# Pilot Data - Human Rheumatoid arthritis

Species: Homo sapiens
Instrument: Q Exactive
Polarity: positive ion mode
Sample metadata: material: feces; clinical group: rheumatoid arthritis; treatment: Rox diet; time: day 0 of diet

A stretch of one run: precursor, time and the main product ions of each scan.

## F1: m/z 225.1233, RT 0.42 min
225.1217 100
84.0808 88
82.0652 27
130.0867 25
179.1178 19
70.0655 15
120.0809 15
110.0714 13
185.9014 11
96.0446 10
86.0964 9
156.9754 8
88.0755 8
84.0447 8
171.9213 7
207.1127 7
203.9093 6
218.9049 6
118.0861 5
157.0691 5
68.8876 5
86.9190 5

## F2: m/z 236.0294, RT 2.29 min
236.0294 100
84.9598 12
210.0501 8
86.0966 5
230.9578 4
102.9704 4
111.8773 3

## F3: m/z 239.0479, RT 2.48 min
216.0320 100
198.0211 60
193.0159 35
113.9637 29
131.9739 9
72.9375 7
175.0057 6
70.9581 5
193.1325 4
90.9476 4

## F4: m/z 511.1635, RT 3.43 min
293.0695 100
275.0592 39
193.0542 12
311.0813 6
175.0429 4

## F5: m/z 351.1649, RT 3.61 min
226.0815 100
351.1663 78
309.1557 17

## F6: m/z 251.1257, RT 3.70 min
251.1260 100
183.0532 24
182.0493 17
204.9578 7
230.1572 5
84.9596 5
207.8038 4
89.9780 4
230.1818 4

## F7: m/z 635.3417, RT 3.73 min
331.1628 100
202.0837 44
206.0793 17
204.0634 16
327.1676 12
148.0730 11
331.9353 7
607.4680 7
306.8083 7
619.2996 6
177.1427 5
123.1321 5

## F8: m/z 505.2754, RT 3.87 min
275.1230 100
439.2635 13
485.2698 12
467.2548 11
421.2515 8
454.8882 6
175.7865 6
270.7948 6
110.9870 5
76.9307 5
97.0718 5
54.0404 4

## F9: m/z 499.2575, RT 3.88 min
287.1168 100
305.1272 98
499.2578 51
269.1059 42
180.1019 16
148.1120 9
251.0959 7
303.1707 5

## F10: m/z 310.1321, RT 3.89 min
305.1272 100
287.1166 95
269.1059 57
251.0953 10

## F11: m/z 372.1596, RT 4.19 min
349.1432 100
224.0593 61
367.1538 35
242.0698 34
331.1331 12
206.0489 6
240.0541 4

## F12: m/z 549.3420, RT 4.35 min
180.1020 100
257.1649 33
134.0964 23
305.1861 5

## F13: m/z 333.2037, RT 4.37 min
333.2038 100
226.7821 7

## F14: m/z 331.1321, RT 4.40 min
224.0595 100
242.0700 62
331.1343 10
206.0483 8
180.1019 8

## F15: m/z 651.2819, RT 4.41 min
365.1159 100
180.1017 41
359.1057 17
347.1051 14
651.2828 12
472.1900 12
333.1250 9
252.0322 6
222.9725 5
132.9968 5

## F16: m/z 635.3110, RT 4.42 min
349.1436 100
180.1019 60
367.1541 33
224.0594 15
510.2271 13
331.1345 10
385.1437 8
456.2172 7
242.0699 6
254.0698 5

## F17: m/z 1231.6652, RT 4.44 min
349.1436 100
367.1543 38
331.1328 11
224.0597 11
510.2260 9
456.2168 9
385.1436 9
242.0702 5
635.3171 5
470.9594 5
1045.7983 4
884.4527 4
1212.2988 4

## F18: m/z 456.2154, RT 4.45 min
349.1435 100
224.0597 48
367.1539 40
242.0703 24
414.2975 12
331.1335 11
415.2993 5
372.1602 4

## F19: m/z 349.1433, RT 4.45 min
349.1438 100
224.0594 69
242.0699 33
242.0334 22
331.1337 12
224.0225 7
206.0486 5
196.0256 5
186.9627 4
67.9802 4
106.8893 3
53.0842 3

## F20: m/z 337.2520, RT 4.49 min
337.2551 100
319.2421 35
255.1747 22
225.1636 13
309.2585 12
209.1327 10
95.0856 10
237.1638 10
213.1640 8
281.1896 8
211.1487 8
227.1437 8
143.0857 8
199.1479 7
145.1013 7
107.0852 7
121.1013 7
223.1484 7
229.1593 6
263.1800 6
109.1012 6
159.1169 6
147.1172 6
81.0701 5
171.1168 5
119.0855 5
105.0701 5
197.1329 4
157.1013 4
169.1014 4
227.1793 4
93.0699 4
183.1165 3
131.0855 3
195.1163 3
161.1330 3

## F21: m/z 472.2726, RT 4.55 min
431.2478 100
413.2359 63
449.2592 38
467.2665 13
395.2256 10
454.2640 5

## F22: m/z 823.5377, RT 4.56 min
431.2469 100
413.2368 65
449.2567 16
395.2263 7
696.4162 6
688.0771 6
481.5135 5
164.1429 5
120.0520 5

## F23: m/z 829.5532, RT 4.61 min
437.2636 100
436.2533 24
435.2464 20
419.2508 10
147.1169 8
556.1461 8
441.9766 8
146.9850 7
450.0966 6
340.9124 6

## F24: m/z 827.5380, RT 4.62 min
435.2481 100
436.2531 15
437.2591 14

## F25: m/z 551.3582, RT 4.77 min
180.1020 100
136.1122 42
259.1797 22
251.6803 6
220.5677 6
83.7811 5
68.6994 5
130.3316 5
173.6066 5
100.3434 5
88.7347 4
59.8642 4
58.5307 4
57.1740 4
69.4771 4
66.1555 4
63.5495 4

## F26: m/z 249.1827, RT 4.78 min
249.1829 100
121.1012 12
93.0700 12
203.0596 11
107.0856 10
95.0857 10
109.1011 10
202.9623 8
119.0856 8
79.0545 6
231.1746 6
81.0698 5
133.1004 5
147.1162 5
185.7799 5
189.1641 5
226.9208 5
94.9638 4
57.9235 4

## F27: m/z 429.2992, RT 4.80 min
95.0855 100
81.0701 79
161.1323 71
135.1167 68
147.1168 67
175.1479 55
109.1011 55
215.1796 54
107.0854 51
189.1634 47
121.1014 40
163.1483 39
149.1326 38
385.3110 37
203.1800 36
201.1639 36
133.1012 34
257.2267 33
123.1166 33
93.0700 31
243.2109 28
83.0858 28
105.0698 20
229.1957 19
67.0547 19
155.0700 19
159.1169 18
347.2215 17
119.0858 17
187.1480 17
145.1015 17
303.2309 17
177.1644 17
55.0547 16
217.1947 14
293.1758 13

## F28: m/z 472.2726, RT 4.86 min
449.2576 100
431.2475 53
413.2373 32
467.2688 24
429.1936 6
80.9481 6
373.1682 5
395.2267 5

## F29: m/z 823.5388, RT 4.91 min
449.2575 100
431.2466 56
413.2363 43
467.2668 20
449.1949 5
81.0699 4
447.2425 4

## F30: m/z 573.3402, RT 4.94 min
202.0837 100
315.1677 60
327.1678 38
148.0731 24
146.0573 20
573.3431 8
281.1628 5

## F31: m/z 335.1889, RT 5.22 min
335.1885 100
243.0905 45
317.1788 38
261.1014 22
225.0796 4
259.1214 3
56.9654 2
112.9367 2
274.7776 2

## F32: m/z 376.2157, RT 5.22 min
335.1894 100
353.1997 34
243.0906 22
317.1786 22
261.1007 12

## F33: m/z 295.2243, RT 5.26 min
295.2249 100
277.2167 19
81.0698 12
83.0854 10
95.0856 10
135.1168 10
107.0856 10
93.0700 10
121.1006 9
123.0816 9
249.2198 9
147.1169 8
119.0862 6

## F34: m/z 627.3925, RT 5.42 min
333.1737 100
351.1844 31
293.1438 11
297.1364 6
418.8177 5
372.0976 4
414.1221 4

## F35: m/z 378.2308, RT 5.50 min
337.2050 100
355.2157 55
319.1944 32
243.0906 23
261.1011 9

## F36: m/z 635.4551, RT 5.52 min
337.2052 100
355.2158 62
319.1945 20
243.0906 17
261.1015 9

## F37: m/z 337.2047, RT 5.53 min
337.2049 100
319.1942 44
243.0905 27
261.1013 13
189.0056 3
56.9652 3
225.0793 2
199.0256 2

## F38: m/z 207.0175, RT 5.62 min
115.9641 100
133.9747 45
184.0016 21
165.9910 9
156.9907 6
116.9719 5

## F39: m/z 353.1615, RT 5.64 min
353.1629 100
189.0060 34
173.0111 23
174.9904 20
215.0578 19
131.0004 17
304.0828 15
185.0109 15
257.1058 15
109.1013 12
284.0924 12
335.1668 12
116.9841 11

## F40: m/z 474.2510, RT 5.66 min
469.2458 100
415.2145 96
433.2225 96
413.1989 47
203.0211 43
451.2323 37
359.1873 26
357.1731 24
339.1625 23
341.1772 17
337.1488 17
399.1821 13
369.2100 11
411.1856 11
283.0984 9
335.1306 7
269.0859 7
433.3506 7
418.8958 7
239.9272 6
237.0421 6
325.1464 6
117.0547 6
174.9903 5
74.0564 5
88.0700 5
59.9773 4
